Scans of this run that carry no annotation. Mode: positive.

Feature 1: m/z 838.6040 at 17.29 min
top: 653.549,778.617,780.602
mid: 775.608,777.980,779.531,802.610
low: 502.425,524.363,655.471,761.549,786.619,804.675,820.529

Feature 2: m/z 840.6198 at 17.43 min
top: 782.654
mid: 502.419,546.458,657.519,781.493,804.547,805.590
low: 184.040,500.209,729.403,778.591,780.705,795.014,808.590

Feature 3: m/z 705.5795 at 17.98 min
top: 184.093
mid: 185.005,686.594
low: 186.024,687.601

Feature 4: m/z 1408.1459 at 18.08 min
top: 703.682,704.546,887.631
high: 705.464,886.775
mid: 886.143,888.560
low: 367.151,685.603,686.616,706.468,717.601,718.611,807.718

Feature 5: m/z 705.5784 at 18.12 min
top: 184.079
mid: 185.037,686.589
low: 186.055,687.604

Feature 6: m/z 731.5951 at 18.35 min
top: 184.018
mid: 185.045,712.548
low: 186.016,713.564

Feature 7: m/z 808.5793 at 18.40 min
top: 183.983
high: 748.466
mid: 185.021,747.430,749.480
low: 185.987,623.568,624.570,625.560

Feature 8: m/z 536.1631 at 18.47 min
top: 281.051
high: 147.066,149.045,299.062,415.037
mid: 221.084,223.064,326.966,341.018,344.977,359.029
low: 207.032,225.043,355.070

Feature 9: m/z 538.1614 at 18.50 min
top: 149.045,281.051,283.048,417.035
high: 147.066,282.052,299.061,301.059,343.015
mid: 151.041,221.084,300.062,328.963,346.974

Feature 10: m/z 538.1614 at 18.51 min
top: 521.137
high: 505.112
mid: 281.059,282.085,283.048,520.265
low: 299.055,300.080,301.026,504.149,521.808

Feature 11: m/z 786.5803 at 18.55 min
top: 184.073
high: 185.077,186.077
mid: 187.081,645.484
low: 120.966,125.000,127.004,164.008,188.082,623.502

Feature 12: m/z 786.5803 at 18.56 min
top: 184.062
high: 185.062,186.062,645.533,743.516
mid: 187.129
low: 188.131,498.529,499.372,663.555

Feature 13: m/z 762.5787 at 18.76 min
top: 184.073
high: 185.077,186.078
mid: 187.081
low: 98.984,125.000,127.004

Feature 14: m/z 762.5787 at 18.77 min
top: 184.027,185.044
high: 186.021
mid: 187.040
low: 188.067,498.415,504.435

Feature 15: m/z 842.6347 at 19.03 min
top: 659.500
high: 146.982,184.073
mid: 637.520,783.493
low: 416.293,513.234,514.754,521.088,576.758,592.541,608.564,701.533,725.562

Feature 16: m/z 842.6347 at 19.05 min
top: 783.511
high: 784.593
mid: 659.529
low: 184.109

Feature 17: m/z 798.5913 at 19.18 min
top: 184.067
high: 185.055
mid: 186.067
low: 198.167,493.438,674.635,738.624,739.511

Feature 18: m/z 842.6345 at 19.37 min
top: 784.548
high: 783.547
mid: 782.497
low: 183.993,659.615

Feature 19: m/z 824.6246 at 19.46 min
top: 184.073
mid: 185.076,198.089
low: 111.903,117.096,137.163,162.956,186.077,233.027,255.728,259.160,392.174,454.970,824.620

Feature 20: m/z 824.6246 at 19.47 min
top: 765.555,766.582
mid: 184.044,198.155,544.370,641.625,764.738,807.624
low: 528.332,625.636,670.877,700.627,763.784,767.220

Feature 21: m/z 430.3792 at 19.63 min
top: 164.132,165.084,205.093
mid: 136.090,163.145,166.061,219.097,387.322,401.313,402.333,411.336,412.341
low: 177.051,191.082

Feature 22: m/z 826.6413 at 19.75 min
top: 184.084,767.472,768.623
high: 826.650
mid: 462.318,464.365,627.490,643.540,664.934,764.629,766.592,791.668,794.600,808.430

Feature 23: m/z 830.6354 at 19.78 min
top: 647.439,647.559
high: 146.982,184.073
mid: 445.271,646.549,771.556
low: 104.106,185.078,464.349,502.331,504.342,625.511,632.411

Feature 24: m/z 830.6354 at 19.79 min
top: 771.615
high: 647.547
mid: 504.375,770.812,772.606
low: 184.126,526.343,707.541,790.730,791.722,794.702,812.768

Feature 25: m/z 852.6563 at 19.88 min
top: 793.542,794.536
high: 490.407,816.525
mid: 184.014,536.179,594.464,669.473,792.504,817.632,823.386,832.600,834.646,835.556

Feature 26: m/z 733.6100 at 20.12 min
top: 184.025
mid: 185.031,714.609
low: 186.077,715.588

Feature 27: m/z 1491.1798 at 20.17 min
top: 731.573,760.576,943.611
high: 944.570
mid: 732.550,761.535,774.578
low: 713.604,745.581,775.579,863.634,884.553,914.690,1431.974

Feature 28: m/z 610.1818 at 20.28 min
top: 355.070
high: 221.084,266.999,281.051,285.010
mid: 147.066,149.045,239.095,299.062,400.985,415.037
low: 326.966,344.977,418.995

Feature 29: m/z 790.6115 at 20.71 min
top: 184.073
high: 185.077,186.078
mid: 187.081
low: 125.000,188.082

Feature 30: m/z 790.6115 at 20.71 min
top: 184.031
high: 185.053,186.036
mid: 187.082
low: 188.105,504.465,505.461,526.390,528.368

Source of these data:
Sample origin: Homo sapiens
Preparation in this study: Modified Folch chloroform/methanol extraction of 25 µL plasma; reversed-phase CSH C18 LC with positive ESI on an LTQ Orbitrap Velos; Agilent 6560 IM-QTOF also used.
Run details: extract: modified Folch chloroform/methanol; material: plasma; method: LC-MS positive mode, Orbitrap Velos, CSH column
Project: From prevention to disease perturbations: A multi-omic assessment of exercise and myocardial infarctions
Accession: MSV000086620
